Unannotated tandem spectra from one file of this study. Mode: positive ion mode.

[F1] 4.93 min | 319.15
moz=50.18, relInt=52
moz=53.84, relInt=43
moz=59.06, relInt=53
moz=81.73, relInt=65
moz=90.45, relInt=52
moz=114.41, relInt=50
moz=131.79, relInt=48
moz=155.87, relInt=58
moz=220.01, relInt=100

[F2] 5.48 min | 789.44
moz=220.00, relInt=100
moz=311.95, relInt=51
moz=414.97, relInt=60

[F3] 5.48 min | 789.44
moz=57.21, relInt=11
moz=58.46, relInt=11
moz=65.38, relInt=10
moz=67.67, relInt=10
moz=120.89, relInt=13
moz=149.68, relInt=12
moz=169.97, relInt=12
moz=220.01, relInt=17
moz=232.73, relInt=12
moz=335.09, relInt=100
moz=337.42, relInt=10
moz=483.56, relInt=10
moz=789.44, relInt=93

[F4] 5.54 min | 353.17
moz=52.83, relInt=7
moz=56.07, relInt=8
moz=67.21, relInt=7
moz=159.09, relInt=7
moz=180.15, relInt=7
moz=198.95, relInt=8
moz=216.47, relInt=31
moz=307.19, relInt=33
moz=353.17, relInt=100
moz=353.27, relInt=9

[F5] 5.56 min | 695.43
moz=59.26, relInt=2
moz=203.05, relInt=23
moz=515.37, relInt=38
moz=533.38, relInt=100
moz=695.43, relInt=47

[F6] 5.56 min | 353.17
moz=50.59, relInt=53
moz=53.08, relInt=57
moz=62.50, relInt=61
moz=66.18, relInt=59
moz=75.65, relInt=55
moz=80.45, relInt=55
moz=127.91, relInt=57
moz=130.19, relInt=69
moz=220.01, relInt=100

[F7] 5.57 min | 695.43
moz=77.27, relInt=3
moz=77.27, relInt=1
moz=173.85, relInt=1
moz=173.87, relInt=1
moz=203.05, relInt=2
moz=304.25, relInt=1
moz=515.37, relInt=6
moz=533.38, relInt=20
moz=695.43, relInt=100

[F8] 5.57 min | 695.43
moz=59.26, relInt=3
moz=203.05, relInt=24
moz=389.27, relInt=2
moz=515.37, relInt=41
moz=533.38, relInt=100
moz=695.43, relInt=53

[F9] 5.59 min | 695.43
moz=77.27, relInt=3
moz=77.27, relInt=1
moz=88.89, relInt=1
moz=131.94, relInt=1
moz=173.85, relInt=1
moz=173.87, relInt=1
moz=203.05, relInt=1
moz=220.02, relInt=1
moz=230.06, relInt=1
moz=234.96, relInt=1
moz=235.21, relInt=1
moz=240.96, relInt=1
moz=301.29, relInt=1
moz=515.37, relInt=7
moz=533.38, relInt=21
moz=695.43, relInt=100

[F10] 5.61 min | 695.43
moz=77.27, relInt=3
moz=84.11, relInt=1
moz=98.05, relInt=1
moz=304.27, relInt=1
moz=515.37, relInt=5
moz=533.38, relInt=21
moz=695.43, relInt=100

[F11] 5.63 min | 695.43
moz=52.44, relInt=1
moz=77.27, relInt=2
moz=77.27, relInt=1
moz=107.72, relInt=1
moz=119.82, relInt=1
moz=142.64, relInt=1
moz=165.96, relInt=1
moz=173.85, relInt=2
moz=176.82, relInt=1
moz=259.07, relInt=1
moz=304.25, relInt=1
moz=355.64, relInt=1
moz=515.37, relInt=6
moz=533.38, relInt=16
moz=622.29, relInt=1
moz=695.43, relInt=100

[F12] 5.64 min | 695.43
moz=51.77, relInt=78
moz=58.40, relInt=79
moz=75.23, relInt=68
moz=82.40, relInt=64
moz=120.97, relInt=76
moz=135.78, relInt=66
moz=137.06, relInt=81
moz=203.05, relInt=100
moz=333.56, relInt=93

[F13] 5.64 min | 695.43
moz=52.98, relInt=4
moz=59.68, relInt=4
moz=65.19, relInt=4
moz=80.05, relInt=3
moz=86.84, relInt=3
moz=96.41, relInt=4
moz=97.35, relInt=3
moz=117.66, relInt=3
moz=118.04, relInt=4
moz=203.05, relInt=19
moz=246.29, relInt=4
moz=368.88, relInt=4
moz=389.27, relInt=6
moz=445.85, relInt=5
moz=515.37, relInt=45
moz=533.38, relInt=100
moz=695.43, relInt=60

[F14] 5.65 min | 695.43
moz=77.27, relInt=2
moz=96.64, relInt=1
moz=107.15, relInt=1
moz=125.05, relInt=1
moz=141.13, relInt=1
moz=304.24, relInt=2
moz=515.37, relInt=7
moz=533.38, relInt=20
moz=695.43, relInt=100

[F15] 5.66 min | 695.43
moz=120.12, relInt=1
moz=137.06, relInt=1
moz=146.00, relInt=1
moz=173.85, relInt=1
moz=173.87, relInt=1
moz=177.05, relInt=1
moz=201.05, relInt=1
moz=304.23, relInt=1
moz=304.27, relInt=1
moz=515.37, relInt=1
moz=533.38, relInt=5
moz=573.79, relInt=1
moz=695.43, relInt=100

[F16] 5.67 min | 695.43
moz=73.77, relInt=3
moz=113.68, relInt=3
moz=137.06, relInt=5
moz=154.36, relInt=4
moz=169.05, relInt=4
moz=203.05, relInt=25
moz=292.23, relInt=4
moz=472.65, relInt=3
moz=515.37, relInt=40
moz=533.38, relInt=100
moz=695.31, relInt=5
moz=695.43, relInt=55

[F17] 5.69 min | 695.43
moz=58.21, relInt=76
moz=101.41, relInt=91
moz=120.07, relInt=88
moz=216.52, relInt=89
moz=220.01, relInt=100
moz=244.56, relInt=99
moz=283.38, relInt=98
moz=562.29, relInt=100
moz=599.51, relInt=96

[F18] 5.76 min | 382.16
moz=81.67, relInt=7
moz=147.94, relInt=6
moz=216.15, relInt=32
moz=304.25, relInt=8
moz=324.96, relInt=6
moz=347.23, relInt=10
moz=382.16, relInt=100

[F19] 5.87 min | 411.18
moz=74.70, relInt=6
moz=84.34, relInt=7
moz=98.79, relInt=6
moz=104.30, relInt=7
moz=173.23, relInt=6
moz=175.22, relInt=6
moz=181.03, relInt=11
moz=199.04, relInt=12
moz=214.02, relInt=15
moz=220.00, relInt=8
moz=229.05, relInt=100
moz=234.60, relInt=7
moz=251.12, relInt=6
moz=316.04, relInt=6
moz=318.73, relInt=7
moz=353.02, relInt=7
moz=355.16, relInt=7

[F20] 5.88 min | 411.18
moz=199.04, relInt=7
moz=214.02, relInt=2
moz=229.05, relInt=100
moz=411.18, relInt=5

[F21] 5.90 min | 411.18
moz=71.08, relInt=9
moz=94.07, relInt=10
moz=161.53, relInt=10
moz=166.30, relInt=8
moz=175.65, relInt=10
moz=193.04, relInt=10
moz=199.04, relInt=17
moz=214.02, relInt=21
moz=229.05, relInt=100

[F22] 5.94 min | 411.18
moz=215.87, relInt=2
moz=229.05, relInt=100
moz=411.18, relInt=48

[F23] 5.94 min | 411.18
moz=50.43, relInt=95
moz=52.77, relInt=100
moz=83.05, relInt=100

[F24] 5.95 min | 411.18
moz=199.04, relInt=5
moz=229.05, relInt=100
moz=411.18, relInt=5

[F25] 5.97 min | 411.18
moz=59.36, relInt=49
moz=60.17, relInt=52
moz=65.29, relInt=53
moz=75.19, relInt=49
moz=184.24, relInt=58
moz=200.63, relInt=63
moz=220.01, relInt=100
moz=248.00, relInt=53
moz=287.78, relInt=54

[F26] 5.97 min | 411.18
moz=215.88, relInt=2
moz=229.05, relInt=100
moz=411.18, relInt=42

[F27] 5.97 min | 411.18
moz=199.04, relInt=3
moz=220.02, relInt=2
moz=229.05, relInt=100
moz=411.18, relInt=3

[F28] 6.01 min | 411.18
moz=58.62, relInt=74
moz=106.80, relInt=73
moz=150.64, relInt=76
moz=176.11, relInt=78
moz=203.48, relInt=80
moz=220.01, relInt=100
moz=313.10, relInt=85

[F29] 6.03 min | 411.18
moz=52.21, relInt=5
moz=68.80, relInt=4
moz=87.00, relInt=5
moz=141.39, relInt=6
moz=143.71, relInt=5
moz=215.87, relInt=27
moz=215.89, relInt=6
moz=229.05, relInt=100
moz=296.10, relInt=5
moz=411.18, relInt=39

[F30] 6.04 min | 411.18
moz=55.05, relInt=19
moz=67.05, relInt=43
moz=79.05, relInt=72
moz=81.07, relInt=84
moz=91.05, relInt=73
moz=93.07, relInt=76
moz=95.09, relInt=62
moz=105.07, relInt=100
moz=107.09, relInt=72
moz=109.10, relInt=22
moz=117.07, relInt=31
moz=119.09, relInt=80
moz=131.09, relInt=47
moz=133.10, relInt=37
moz=143.09, relInt=42
moz=145.10, relInt=49
moz=155.09, relInt=18
moz=157.10, relInt=38

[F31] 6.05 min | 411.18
moz=81.07, relInt=26
moz=93.07, relInt=29
moz=95.09, relInt=23
moz=97.07, relInt=29
moz=107.09, relInt=36
moz=109.10, relInt=26
moz=121.10, relInt=27
moz=145.10, relInt=29
moz=147.12, relInt=32
moz=157.10, relInt=28
moz=159.12, relInt=36
moz=171.12, relInt=26
moz=215.87, relInt=24
moz=229.05, relInt=97
moz=239.18, relInt=29
moz=393.28, relInt=64
moz=411.18, relInt=36
moz=411.29, relInt=100

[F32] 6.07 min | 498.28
moz=51.37, relInt=6
moz=70.72, relInt=6
moz=74.73, relInt=5
moz=79.92, relInt=7
moz=111.91, relInt=6
moz=180.93, relInt=6
moz=192.95, relInt=7
moz=220.01, relInt=7
moz=279.69, relInt=7
moz=338.21, relInt=30
moz=352.23, relInt=8
moz=378.24, relInt=12
moz=391.90, relInt=6
moz=396.25, relInt=53
moz=440.24, relInt=100

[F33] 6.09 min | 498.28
moz=50.41, relInt=82
moz=61.91, relInt=85
moz=77.66, relInt=100
moz=134.01, relInt=87
moz=154.81, relInt=84
moz=237.95, relInt=88
moz=443.66, relInt=100

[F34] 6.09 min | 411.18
moz=71.05, relInt=4
moz=79.41, relInt=4
moz=89.15, relInt=4
moz=89.97, relInt=4
moz=133.10, relInt=5
moz=137.10, relInt=4
moz=138.09, relInt=7
moz=143.09, relInt=5
moz=145.10, relInt=6
moz=150.38, relInt=5
moz=186.98, relInt=4
moz=205.07, relInt=5
moz=229.05, relInt=100
moz=375.27, relInt=5
moz=393.28, relInt=20
moz=411.18, relInt=87
moz=411.30, relInt=32

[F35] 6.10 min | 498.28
moz=53.31, relInt=6
moz=75.24, relInt=7
moz=158.93, relInt=8
moz=215.90, relInt=38
moz=293.14, relInt=7
moz=304.25, relInt=9
moz=338.21, relInt=16
moz=396.25, relInt=58
moz=440.24, relInt=100

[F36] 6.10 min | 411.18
moz=80.83, relInt=8
moz=81.07, relInt=9
moz=85.59, relInt=8
moz=91.57, relInt=7
moz=93.07, relInt=11
moz=95.09, relInt=13
moz=105.07, relInt=9
moz=107.09, relInt=8
moz=121.10, relInt=9
moz=135.12, relInt=9
moz=138.09, relInt=10
moz=143.09, relInt=8
moz=145.10, relInt=8
moz=157.10, relInt=8
moz=173.13, relInt=12
moz=229.05, relInt=100
moz=369.58, relInt=8
moz=411.31, relInt=12

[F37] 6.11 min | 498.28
moz=59.83, relInt=12
moz=67.53, relInt=12
moz=77.60, relInt=14
moz=104.02, relInt=13
moz=142.77, relInt=14
moz=181.36, relInt=14
moz=215.10, relInt=100
moz=267.19, relInt=12
moz=304.26, relInt=17

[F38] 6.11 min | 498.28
moz=65.05, relInt=4
moz=69.75, relInt=5
moz=74.31, relInt=5
moz=82.74, relInt=5
moz=111.32, relInt=4
moz=215.10, relInt=29
moz=304.25, relInt=7
moz=331.56, relInt=5
moz=338.21, relInt=9
moz=396.25, relInt=65
moz=440.24, relInt=100
moz=498.28, relInt=44

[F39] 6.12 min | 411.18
moz=51.86, relInt=5
moz=132.77, relInt=7
moz=143.21, relInt=6
moz=220.03, relInt=7
moz=229.05, relInt=100
moz=394.13, relInt=6
moz=411.18, relInt=34
moz=411.31, relInt=12

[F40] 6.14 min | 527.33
moz=58.59, relInt=2
moz=145.05, relInt=1
moz=215.09, relInt=6
moz=304.25, relInt=1
moz=411.28, relInt=1
moz=469.29, relInt=4
moz=527.33, relInt=100

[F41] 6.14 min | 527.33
moz=54.71, relInt=5
moz=56.67, relInt=4
moz=58.52, relInt=5
moz=60.09, relInt=4
moz=64.98, relInt=4
moz=69.98, relInt=5
moz=79.18, relInt=4
moz=101.51, relInt=5
moz=111.64, relInt=4
moz=154.78, relInt=4
moz=220.02, relInt=5
moz=241.51, relInt=5
moz=342.09, relInt=5
moz=405.19, relInt=5
moz=469.29, relInt=22
moz=527.33, relInt=100

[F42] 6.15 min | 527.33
moz=53.21, relInt=68
moz=64.72, relInt=74
moz=72.12, relInt=84
moz=179.65, relInt=91
moz=220.03, relInt=100
moz=293.57, relInt=92
moz=334.21, relInt=82

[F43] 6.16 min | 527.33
moz=50.09, relInt=1
moz=58.59, relInt=2
moz=89.06, relInt=6
moz=118.34, relInt=1
moz=215.08, relInt=9
moz=304.27, relInt=1
moz=307.91, relInt=2
moz=469.30, relInt=3
moz=527.33, relInt=100

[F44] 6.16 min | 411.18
moz=58.74, relInt=6
moz=82.38, relInt=6
moz=127.62, relInt=6
moz=128.46, relInt=7
moz=137.90, relInt=6
moz=220.03, relInt=8
moz=229.05, relInt=100
moz=312.99, relInt=7
moz=411.18, relInt=40

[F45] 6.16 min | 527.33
moz=50.49, relInt=10
moz=51.83, relInt=9
moz=56.59, relInt=10
moz=68.42, relInt=11
moz=69.34, relInt=10
moz=80.08, relInt=10
moz=89.06, relInt=14
moz=127.48, relInt=11
moz=145.33, relInt=10
moz=220.04, relInt=17
moz=263.43, relInt=11
moz=343.89, relInt=11
moz=350.84, relInt=13
moz=371.82, relInt=12
moz=381.93, relInt=11
moz=469.29, relInt=16
moz=527.33, relInt=100

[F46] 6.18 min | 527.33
moz=68.97, relInt=19
moz=74.44, relInt=17
moz=80.30, relInt=18
moz=140.40, relInt=19
moz=215.89, relInt=38
moz=215.91, relInt=100
moz=263.78, relInt=18
moz=283.05, relInt=20
moz=304.26, relInt=20
moz=347.43, relInt=22

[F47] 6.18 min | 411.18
moz=69.18, relInt=92
moz=88.54, relInt=98
moz=99.20, relInt=100
moz=116.22, relInt=86
moz=169.09, relInt=96
moz=191.44, relInt=94
moz=220.01, relInt=88
moz=229.47, relInt=86
moz=325.73, relInt=98
moz=325.85, relInt=100

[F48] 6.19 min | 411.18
moz=52.96, relInt=5
moz=75.34, relInt=6
moz=220.03, relInt=7
moz=229.05, relInt=100
moz=245.00, relInt=7
moz=257.94, relInt=6
moz=320.98, relInt=7
moz=398.40, relInt=6
moz=411.18, relInt=34

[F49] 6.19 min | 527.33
moz=52.01, relInt=14
moz=59.16, relInt=14
moz=60.84, relInt=12
moz=72.24, relInt=14
moz=126.37, relInt=14
moz=129.68, relInt=12
moz=154.70, relInt=17
moz=219.02, relInt=14
moz=220.03, relInt=17
moz=412.67, relInt=14
moz=469.28, relInt=21
moz=527.33, relInt=100

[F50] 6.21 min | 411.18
moz=179.07, relInt=99
moz=220.03, relInt=100
moz=365.54, relInt=85

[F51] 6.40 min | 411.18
moz=66.20, relInt=18
moz=68.22, relInt=18
moz=84.69, relInt=18
moz=127.25, relInt=19
moz=168.92, relInt=20
moz=193.91, relInt=19
moz=220.00, relInt=21
moz=229.05, relInt=100
moz=395.76, relInt=20

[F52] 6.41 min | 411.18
moz=61.27, relInt=73
moz=65.10, relInt=75
moz=74.22, relInt=66
moz=87.46, relInt=71
moz=98.43, relInt=74
moz=115.51, relInt=83
moz=119.56, relInt=71
moz=130.96, relInt=68
moz=148.55, relInt=82
moz=184.69, relInt=88
moz=200.35, relInt=76
moz=220.02, relInt=100
moz=243.13, relInt=73

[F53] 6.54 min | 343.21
moz=50.14, relInt=41
moz=72.49, relInt=36
moz=119.78, relInt=38
moz=207.07, relInt=50
moz=214.11, relInt=37
moz=216.60, relInt=100
moz=247.10, relInt=37
moz=304.26, relInt=48
moz=343.21, relInt=72

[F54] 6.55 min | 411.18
moz=54.96, relInt=5
moz=64.40, relInt=5
moz=67.43, relInt=5
moz=220.02, relInt=8
moz=229.05, relInt=100
moz=230.51, relInt=6
moz=300.59, relInt=6
moz=347.84, relInt=7
moz=384.78, relInt=7
moz=411.18, relInt=45

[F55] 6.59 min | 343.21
moz=64.72, relInt=20
moz=69.97, relInt=21
moz=75.56, relInt=20
moz=78.48, relInt=22
moz=98.54, relInt=19
moz=106.78, relInt=21
moz=180.60, relInt=20
moz=201.14, relInt=27
moz=216.60, relInt=100
moz=288.69, relInt=21
moz=304.72, relInt=26
moz=343.21, relInt=97

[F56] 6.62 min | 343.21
moz=69.21, relInt=24
moz=101.86, relInt=25
moz=105.38, relInt=24
moz=120.20, relInt=24
moz=120.53, relInt=22
moz=162.15, relInt=24
moz=215.90, relInt=100
moz=304.24, relInt=24

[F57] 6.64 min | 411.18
moz=52.98, relInt=20
moz=100.82, relInt=24
moz=216.61, relInt=93
moz=223.98, relInt=22
moz=229.05, relInt=100
moz=248.78, relInt=26
moz=259.80, relInt=25
moz=291.96, relInt=25
moz=319.86, relInt=22
moz=411.19, relInt=22

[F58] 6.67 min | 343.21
moz=66.98, relInt=84
moz=67.02, relInt=85
moz=68.08, relInt=78
moz=68.12, relInt=79
moz=71.75, relInt=81
moz=77.21, relInt=77
moz=99.56, relInt=79
moz=145.11, relInt=86
moz=220.02, relInt=100

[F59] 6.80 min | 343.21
moz=64.24, relInt=29
moz=80.95, relInt=47
moz=85.65, relInt=30
moz=94.58, relInt=29
moz=139.62, relInt=32
moz=216.58, relInt=38
moz=216.60, relInt=100
moz=217.65, relInt=31
moz=315.65, relInt=34
